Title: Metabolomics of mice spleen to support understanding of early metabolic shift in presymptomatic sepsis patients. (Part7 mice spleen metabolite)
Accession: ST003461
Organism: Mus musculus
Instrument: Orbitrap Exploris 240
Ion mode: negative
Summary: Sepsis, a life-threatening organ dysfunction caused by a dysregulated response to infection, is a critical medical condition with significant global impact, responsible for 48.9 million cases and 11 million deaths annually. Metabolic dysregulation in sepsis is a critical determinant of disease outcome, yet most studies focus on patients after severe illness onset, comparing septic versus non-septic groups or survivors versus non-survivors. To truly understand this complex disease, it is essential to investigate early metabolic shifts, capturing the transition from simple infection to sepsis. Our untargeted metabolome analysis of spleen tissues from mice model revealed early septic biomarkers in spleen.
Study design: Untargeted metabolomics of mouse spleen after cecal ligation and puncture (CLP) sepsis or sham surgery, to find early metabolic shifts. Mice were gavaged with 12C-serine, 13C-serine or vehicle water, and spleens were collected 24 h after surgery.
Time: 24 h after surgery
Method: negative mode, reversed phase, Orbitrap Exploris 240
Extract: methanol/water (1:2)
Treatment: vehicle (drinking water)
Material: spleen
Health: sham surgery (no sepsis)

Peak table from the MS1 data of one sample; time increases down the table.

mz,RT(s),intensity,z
723.933,299,1.7e5,2
695.421,299,8.7e4,-
358.173,299,6.6e4,-
747.436,299,4.7e4,-
251.053,299,7.5e4,-
382.011,300,3.8e5,1
371.981,300,2.5e5,1
337.012,300,2.3e5,-
361.953,300,2.1e5,-
326.984,300,1.7e5,-
258.146,300,1.4e5,-
363.950,300,1.2e5,-
291.021,300,1.1e5,-
351.081,300,7.9e4,-
524.284,300,5.5e4,-
482.943,300,5.4e4,-
325.989,301,4.1e5,1
261.109,301,3.1e5,-
334.081,301,2.6e5,-
338.015,301,2.2e5,-
300.041,301,1.4e5,-
496.241,301,1.4e5,1
320.092,301,1.3e5,-
290.013,301,9.6e4,-
301.050,301,9.4e4,-
288.157,301,5.4e4,-
329.983,301,5.1e4,-
344.051,301,5.0e4,-
244.130,301,2.1e5,-
324.168,301,1.4e5,-
280.107,301,1.3e5,-
386.113,301,9.8e4,-
290.136,301,8.4e4,-
354.176,301,5.6e4,-
439.195,302,1.5e5,-
358.047,302,8.4e4,-
385.257,303,9.3e4,-
348.018,303,6.2e4,-
589.074,303,2.2e5,-
335.061,303,1.7e5,-
